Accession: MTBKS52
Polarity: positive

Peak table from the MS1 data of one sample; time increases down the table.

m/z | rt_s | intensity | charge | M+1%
515.145 | 236 | 6.4e1 | - | -
545.046 | 236 | 3.2e1 | - | -
546.037 | 236 | 1.7e1 | - | -
1001.131 | 237 | 1.4e1 | - | -
757.237 | 238 | 6.3e1 | - | -
787.219 | 238 | 3.3e1 | - | -
640.790 | 238 | 2.8e1 | - | -
334.155 | 239 | 1.2e1 | - | -
582.176 | 240 | 5.7e1 | - | -
155.000 | 240 | 1.6e1 | - | -
112.020 | 240 | 1.2e1 | - | -
186.961 | 241 | 2.4e1 | - | -
378.171 | 241 | 1.4e1 | - | -
141.962 | 241 | 4.6e1 | - | -
434.014 | 241 | 2.0e1 | - | -
353.059 | 242 | 4.5e1 | - | -
435.980 | 242 | 4.1e1 | - | -
112.015 | 242 | 9.2e0 | - | -
330.560 | 243 | 2.9e1 | - | -
331.549 | 243 | 1.1e1 | - | -
618.087 | 244 | 6.2e1 | - | -
1151.316 | 244 | 4.1e1 | - | -
591.617 | 244 | 4.1e1 | - | -
1132.342 | 244 | 3.9e1 | - | -
1746.400 | 244 | 5.0e1 | 1 | 169
569.183 | 244 | 4.3e1 | - | -
445.121 | 244 | 3.6e1 | - | -
603.120 | 244 | 3.3e1 | - | -
1749.394 | 244 | 3.2e1 | - | -
1521.297 | 245 | 3.1e1 | - | -
1295.234 | 245 | 4.5e1 | - | -
787.235 | 246 | 6.0e1 | - | -
304.166 | 246 | 2.7e1 | - | -
111.022 | 246 | 2.5e1 | - | -
612.183 | 246 | 6.5e1 | - | -
434.025 | 246 | 5.1e1 | - | -
322.190 | 246 | 2.5e1 | - | -
610.267 | 247 | 5.9e1 | - | -
757.219 | 248 | 2.9e1 | - | -
169.056 | 248 | 2.7e1 | - | -
1067.177 | 248 | 1.5e1 | - | -
186.963 | 249 | 2.3e1 | - | -
691.656 | 249 | 2.2e1 | - | -
115.967 | 249 | 1.1e1 | - | -
603.109 | 249 | 2.5e1 | - | -
570.714 | 249 | 1.4e1 | - | -
587.144 | 250 | 6.3e1 | 1 | 34
592.629 | 250 | 3.2e1 | - | -
591.619 | 250 | 3.0e1 | - | -
331.556 | 250 | 1.5e1 | - | -
1153.300 | 250 | 1.4e1 | - | -
1130.309 | 250 | 5.5e1 | - | -
664.086 | 250 | 5.2e1 | - | -
1183.240 | 250 | 5.2e1 | 1 | 64
1747.403 | 250 | 2.5e1 | - | -
957.153 | 250 | 1.5e1 | - | -
664.094 | 251 | 4.8e1 | - | -
551.147 | 251 | 3.3e1 | - | -
569.188 | 251 | 2.5e1 | - | -
700.379 | 251 | 1.3e1 | - | -
141.965 | 253 | 4.9e1 | - | -
581.155 | 254 | 2.0e1 | - | -
347.075 | 254 | 1.5e1 | - | -
610.272 | 255 | 3.3e1 | - | -
169.052 | 255 | 1.3e1 | - | -
582.167 | 255 | 1.1e1 | - | -
235.555 | 255 | 4.3e1 | - | -
355.079 | 255 | 1.7e1 | - | -
593.152 | 256 | 3.0e1 | - | -
100.513 | 256 | 1.1e1 | - | -
599.761 | 257 | 2.1e1 | - | -
653.088 | 257 | 1.8e1 | 1 | 27
261.067 | 257 | 1.4e1 | - | -
617.157 | 257 | 6.2e1 | 1 | 32
1837.469 | 257 | 3.6e1 | - | -
1245.265 | 257 | 3.6e1 | - | -
529.052 | 257 | 3.6e1 | - | -
1213.309 | 257 | 1.7e1 | - | -
552.317 | 258 | 3.2e1 | - | -
111.022 | 260 | 3.5e1 | - | -
114.972 | 260 | 1.0e1 | - | -
593.161 | 261 | 3.8e1 | - | -
535.157 | 261 | 3.7e1 | - | -
102.093 | 261 | 1.9e1 | - | -
612.185 | 261 | 1.4e1 | - | -
579.176 | 261 | 2.7e1 | - | -
815.235 | 261 | 1.9e1 | - | -
110.019 | 261 | 1.3e1 | - | -
741.215 | 262 | 5.1e1 | - | -
197.083 | 263 | 5.9e1 | - | -
105.035 | 263 | 4.6e1 | - | -
608.981 | 263 | 1.6e1 | - | -
112.019 | 263 | 1.3e1 | - | -
472.036 | 263 | 1.2e1 | - | -
518.220 | 263 | 3.1e1 | - | -
202.097 | 263 | 2.8e1 | - | -
567.174 | 263 | 2.4e1 | - | -
780.193 | 263 | 1.6e1 | - | -
756.195 | 264 | 6.1e1 | - | -
761.245 | 264 | 3.6e1 | - | -
623.132 | 265 | 5.1e1 | - | -
320.084 | 265 | 3.6e1 | - | -
177.064 | 265 | 1.5e1 | - | -
1412.407 | 265 | 5.8e1 | - | -
1302.270 | 265 | 5.7e1 | - | -
841.140 | 265 | 5.4e1 | - | -
1574.445 | 265 | 3.7e1 | - | -
1304.274 | 265 | 3.2e1 | - | -
373.252 | 265 | 2.8e1 | - | -
809.198 | 265 | 2.3e1 | - | -
177.057 | 265 | 1.4e1 | - | -
647.169 | 266 | 5.8e1 | - | -
801.195 | 266 | 4.5e1 | - | -
785.199 | 266 | 3.9e1 | - | -
1467.302 | 266 | 1.4e1 | - | -
580.182 | 267 | 2.3e1 | - | -
577.168 | 267 | 2.6e1 | - | -
804.103 | 268 | 2.6e1 | 1 | 35
155.000 | 268 | 1.9e1 | - | -
804.115 | 268 | 1.0e1 | - | -
736.761 | 269 | 4.8e1 | 3 | 126
110.021 | 269 | 1.0e1 | - | -
186.961 | 269 | 2.7e1 | - | -
114.977 | 269 | 9.1e0 | - | -
578.162 | 270 | 1.4e1 | - | -
127.042 | 270 | 1.0e1 | - | -
484.260 | 270 | 2.7e1 | - | -
515.575 | 270 | 1.1e1 | - | -
128.954 | 271 | 3.9e1 | - | -
111.019 | 271 | 3.5e1 | - | -
102.093 | 271 | 2.1e1 | - | -
158.003 | 271 | 1.2e1 | - | -
112.965 | 272 | 1.0e1 | - | -
130.969 | 273 | 5.4e1 | - | -
112.018 | 273 | 1.9e1 | - | -
111.990 | 273 | 1.3e1 | - | -
139.029 | 273 | 1.0e1 | - | -
145.938 | 273 | 1.0e1 | - | -
141.961 | 273 | 5.9e1 | - | -
423.135 | 274 | 1.2e1 | - | -
480.235 | 274 | 2.7e1 | - | -
610.192 | 274 | 2.3e1 | - | -
114.969 | 274 | 1.1e1 | - | -
594.171 | 275 | 2.0e1 | - | -
114.978 | 277 | 9.1e0 | - | -
581.154 | 277 | 4.7e1 | - | -
370.256 | 277 | 4.6e1 | - | -
356.237 | 277 | 3.8e1 | - | -
597.197 | 278 | 1.3e1 | - | -
233.086 | 279 | 5.4e1 | - | -
369.126 | 279 | 3.1e1 | - | -
137.061 | 279 | 4.6e1 | - | -
112.958 | 279 | 1.2e1 | - | -
670.189 | 280 | 5.4e1 | - | -
609.193 | 280 | 5.5e1 | - | -
111.987 | 280 | 1.0e1 | - | -
596.169 | 281 | 3.8e1 | - | -
569.204 | 281 | 1.8e1 | - | -
540.252 | 282 | 3.6e1 | - | -
313.147 | 282 | 3.2e1 | - | -
578.168 | 282 | 2.3e1 | - | -
522.210 | 282 | 1.3e1 | - | -
115.970 | 282 | 1.5e1 | - | -
110.021 | 283 | 1.7e1 | - | -
114.972 | 283 | 1.2e1 | - | -
128.954 | 283 | 4.7e1 | - | -
465.128 | 283 | 2.7e1 | - | -
316.048 | 284 | 1.1e1 | - | -
907.254 | 285 | 3.6e1 | - | -
866.457 | 285 | 1.0e1 | - | -
322.070 | 287 | 2.1e1 | - | -
100.510 | 287 | 1.2e1 | - | -
626.301 | 287 | 2.9e1 | - | -
625.180 | 287 | 2.6e1 | - | -
169.979 | 287 | 1.9e1 | - | -
115.966 | 287 | 1.7e1 | - | -
110.017 | 287 | 1.6e1 | - | -
112.019 | 287 | 1.4e1 | - | -
141.961 | 288 | 6.0e1 | - | -
100.513 | 288 | 1.0e1 | - | -
596.169 | 289 | 2.9e1 | - | -
757.205 | 289 | 1.2e1 | - | -
143.963 | 289 | 1.0e1 | - | -
624.296 | 290 | 3.8e1 | - | -
758.040 | 290 | 2.9e1 | 3 | 122
854.140 | 290 | 6.0e1 | - | -
679.106 | 290 | 2.5e1 | - | -
805.754 | 290 | 2.3e1 | - | -
625.313 | 290 | 1.4e1 | - | -
944.140 | 290 | 1.3e1 | - | -
1655.367 | 291 | 3.2e1 | - | -
833.233 | 291 | 2.8e1 | 1 | 61
857.152 | 291 | 2.4e1 | - | -
147.047 | 291 | 6.2e1 | - | -
1601.455 | 291 | 4.3e1 | - | -
1624.348 | 291 | 3.8e1 | - | -
815.210 | 291 | 3.1e1 | - | -
428.575 | 291 | 1.4e1 | - | -
1572.471 | 292 | 4.4e1 | 1 | 53
195.073 | 292 | 3.8e1 | - | -
1512.432 | 292 | 2.4e1 | 1 | 50
1542.462 | 292 | 4.8e1 | - | -
799.194 | 292 | 3.2e1 | - | -
565.165 | 292 | 2.7e1 | - | -
797.681 | 293 | 4.9e1 | - | -
793.206 | 293 | 4.7e1 | - | -
1596.370 | 293 | 3.7e1 | - | -
413.064 | 293 | 3.7e1 | - | -
648.079 | 293 | 3.4e1 | 1 | 64
1564.380 | 293 | 3.1e1 | - | -
785.201 | 293 | 2.7e1 | - | -
809.181 | 293 | 2.6e1 | - | -
813.192 | 293 | 2.2e1 | - | -
648.092 | 293 | 3.9e1 | - | -
827.165 | 293 | 3.8e1 | - | -
828.143 | 293 | 1.4e1 | - | -
171.995 | 294 | 1.0e1 | - | -
301.083 | 295 | 5.7e1 | - | -
128.952 | 295 | 3.9e1 | - | -
463.123 | 295 | 3.4e1 | - | -
110.017 | 295 | 1.5e1 | - | -
154.999 | 296 | 2.9e1 | - | -
102.095 | 296 | 2.1e1 | - | -
112.018 | 296 | 1.5e1 | - | -
115.971 | 296 | 1.4e1 | - | -
789.166 | 296 | 1.2e1 | - | -
596.282 | 296 | 3.8e1 | - | -
186.959 | 296 | 2.8e1 | - | -
578.165 | 296 | 2.8e1 | - | -
100.512 | 298 | 1.6e1 | - | -
169.981 | 298 | 1.4e1 | - | -
102.090 | 298 | 2.0e1 | - | -
139.991 | 298 | 1.0e1 | - | -
701.197 | 299 | 1.8e1 | - | -
596.182 | 300 | 3.0e1 | - | -
102.093 | 301 | 1.7e1 | - | -
171.995 | 301 | 1.0e1 | - | -
569.821 | 301 | 6.1e1 | - | -
114.972 | 301 | 1.0e1 | - | -
594.278 | 302 | 6.2e1 | - | -
141.964 | 302 | 5.7e1 | - | -
154.996 | 302 | 2.0e1 | - | -
110.020 | 302 | 1.5e1 | - | -
371.214 | 303 | 2.0e1 | - | -
159.972 | 304 | 1.1e1 | - | -
559.174 | 304 | 2.3e1 | - | -
130.969 | 305 | 4.7e1 | - | -
185.977 | 305 | 9.1e0 | - | -
186.965 | 305 | 2.6e1 | - | -
112.962 | 306 | 1.6e1 | - | -
145.054 | 306 | 1.5e1 | - | -
425.218 | 306 | 1.4e1 | - | -
169.978 | 306 | 1.2e1 | - | -
100.510 | 306 | 9.8e0 | - | -
447.195 | 306 | 4.8e1 | - | -
442.232 | 306 | 3.5e1 | - | -
177.056 | 306 | 2.3e1 | - | -
111.980 | 306 | 1.7e1 | - | -
627.188 | 307 | 5.5e1 | - | -
595.290 | 307 | 1.7e1 | - | -
114.968 | 307 | 1.2e1 | - | -
351.070 | 307 | 4.3e1 | - | -
115.968 | 307 | 2.0e1 | - | -
358.276 | 308 | 2.6e1 | - | -
537.253 | 308 | 1.1e1 | - | -
787.211 | 308 | 3.6e1 | - | -
551.180 | 308 | 3.0e1 | - | -
112.016 | 308 | 2.5e1 | - | -
803.227 | 310 | 3.7e1 | - | -
641.205 | 310 | 9.1e0 | - | -
799.180 | 311 | 6.0e1 | - | -
639.204 | 311 | 6.0e1 | - | -
130.969 | 311 | 5.9e1 | - | -
128.954 | 311 | 5.3e1 | - | -
336.193 | 311 | 2.5e1 | - | -
157.999 | 312 | 1.3e1 | - | -
433.113 | 312 | 3.8e1 | - | -
186.959 | 312 | 3.2e1 | - | -
102.095 | 312 | 1.9e1 | - | -
503.199 | 313 | 3.3e1 | - | -
191.145 | 313 | 2.7e1 | - | -
111.986 | 313 | 1.9e1 | - | -
154.996 | 314 | 1.9e1 | - | -
209.154 | 314 | 5.5e1 | - | -
402.170 | 314 | 9.2e0 | - | -
105.036 | 315 | 3.3e1 | - | -
100.510 | 315 | 1.1e1 | - | -
857.181 | 315 | 1.2e1 | - | -
892.190 | 316 | 4.0e1 | - | -
139.990 | 316 | 1.4e1 | - | -
741.193 | 316 | 1.7e1 | - | -
114.969 | 316 | 1.1e1 | - | -
877.188 | 317 | 2.2e1 | - | -
110.021 | 317 | 1.8e1 | - | -
163.039 | 317 | 1.6e1 | - | -
112.961 | 317 | 1.0e1 | - | -
145.927 | 317 | 1.0e1 | - | -
590.080 | 318 | 2.9e1 | - | -
984.269 | 318 | 2.3e1 | - | -
401.160 | 318 | 2.2e1 | - | -
525.129 | 318 | 3.9e1 | - | -
330.071 | 318 | 2.1e1 | - | -
605.088 | 318 | 1.3e1 | - | -
522.254 | 319 | 6.2e1 | - | -
757.201 | 319 | 5.0e1 | 1 | 43
633.096 | 319 | 2.9e1 | - | -
1532.325 | 319 | 2.5e1 | - | -
469.055 | 319 | 2.3e1 | - | -
1000.251 | 319 | 1.7e1 | - | -
424.127 | 321 | 3.7e1 | - | -
209.161 | 321 | 2.9e1 | - | -
865.324 | 321 | 1.2e1 | - | -
393.197 | 321 | 4.7e1 | - | -
195.138 | 321 | 4.5e1 | - | -
416.273 | 321 | 4.2e1 | - | -
111.985 | 321 | 2.2e1 | - | -
211.103 | 321 | 9.9e0 | - | -
100.508 | 322 | 1.2e1 | - | -
835.274 | 324 | 4.6e1 | 1 | 52
520.235 | 325 | 3.3e1 | - | -
115.965 | 325 | 1.4e1 | - | -
158.005 | 327 | 1.5e1 | - | -
771.237 | 327 | 2.2e1 | - | -
110.018 | 327 | 1.4e1 | - | -
743.234 | 328 | 1.0e1 | - | -
491.122 | 328 | 4.5e1 | - | -
154.999 | 328 | 2.0e1 | - | -
741.207 | 328 | 1.6e1 | - | -
509.160 | 329 | 2.2e1 | - | -
112.021 | 329 | 2.4e1 | - | -
565.165 | 330 | 9.1e0 | - | -
492.140 | 331 | 1.4e1 | - | -
963.277 | 332 | 3.1e1 | - | -
969.423 | 332 | 2.6e1 | - | -
672.211 | 332 | 2.0e1 | - | -
772.231 | 332 | 1.5e1 | - | -
768.296 | 332 | 1.1e1 | - | -
681.224 | 332 | 1.0e1 | - | -
714.221 | 332 | 3.2e1 | - | -
285.174 | 332 | 2.9e1 | - | -
177.055 | 332 | 1.3e1 | - | -
773.292 | 332 | 1.0e1 | - | -
835.276 | 334 | 4.7e1 | - | -
715.200 | 334 | 4.7e1 | 1 | 61
801.228 | 334 | 5.6e1 | 1 | 45
110.018 | 334 | 1.9e1 | - | -
169.982 | 334 | 1.3e1 | - | -
666.226 | 335 | 3.0e1 | - | -
112.960 | 335 | 1.7e1 | - | -
271.196 | 336 | 3.0e1 | - | -
505.187 | 336 | 1.6e1 | - | -
111.985 | 337 | 1.6e1 | - | -
186.956 | 338 | 2.9e1 | - | -
100.510 | 338 | 1.7e1 | - | -
143.960 | 338 | 1.4e1 | - | -
401.160 | 338 | 1.6e1 | - | -
201.019 | 339 | 1.2e1 | - | -
551.151 | 339 | 9.1e0 | - | -
115.965 | 340 | 1.8e1 | - | -
130.967 | 341 | 5.3e1 | - | -
177.057 | 341 | 1.6e1 | - | -
128.954 | 342 | 5.5e1 | - | -
741.212 | 342 | 2.8e1 | - | -
493.140 | 343 | 4.3e1 | - | -
739.223 | 343 | 1.2e1 | - | -
494.133 | 344 | 1.4e1 | - | -
182.977 | 344 | 1.2e1 | - | -
390.196 | 344 | 1.0e1 | - | -
773.258 | 344 | 3.0e1 | - | -
171.989 | 344 | 1.4e1 | - | -
111.984 | 345 | 2.7e1 | - | -
112.019 | 345 | 2.0e1 | - | -
186.961 | 346 | 4.2e1 | - | -
102.092 | 346 | 2.1e1 | - | -
139.990 | 346 | 1.3e1 | - | -
112.961 | 348 | 1.1e1 | - | -
157.999 | 348 | 1.9e1 | - | -
1126.964 | 349 | 1.6e1 | - | -
145.932 | 349 | 1.6e1 | - | -
719.223 | 350 | 2.1e1 | - | -
831.214 | 350 | 1.6e1 | - | -
114.972 | 350 | 1.2e1 | - | -
113.966 | 351 | 6.5e1 | - | -
776.226 | 353 | 1.1e1 | - | -
329.988 | 354 | 4.4e1 | - | -
115.965 | 354 | 1.6e1 | - | -
237.962 | 354 | 5.5e1 | - | -
139.040 | 354 | 5.2e1 | - | -
237.959 | 355 | 5.1e1 | - | -
789.338 | 355 | 2.8e1 | - | -
1464.729 | 357 | 2.3e1 | - | -
182.983 | 357 | 1.2e1 | - | -
771.214 | 357 | 1.1e1 | - | -
201.009 | 357 | 1.6e1 | - | -
1464.336 | 358 | 4.9e1 | - | -
112.957 | 358 | 1.0e1 | - | -
801.268 | 358 | 1.0e1 | - | -
158.006 | 358 | 1.5e1 | - | -
110.020 | 359 | 2.3e1 | - | -
102.092 | 359 | 2.2e1 | - | -
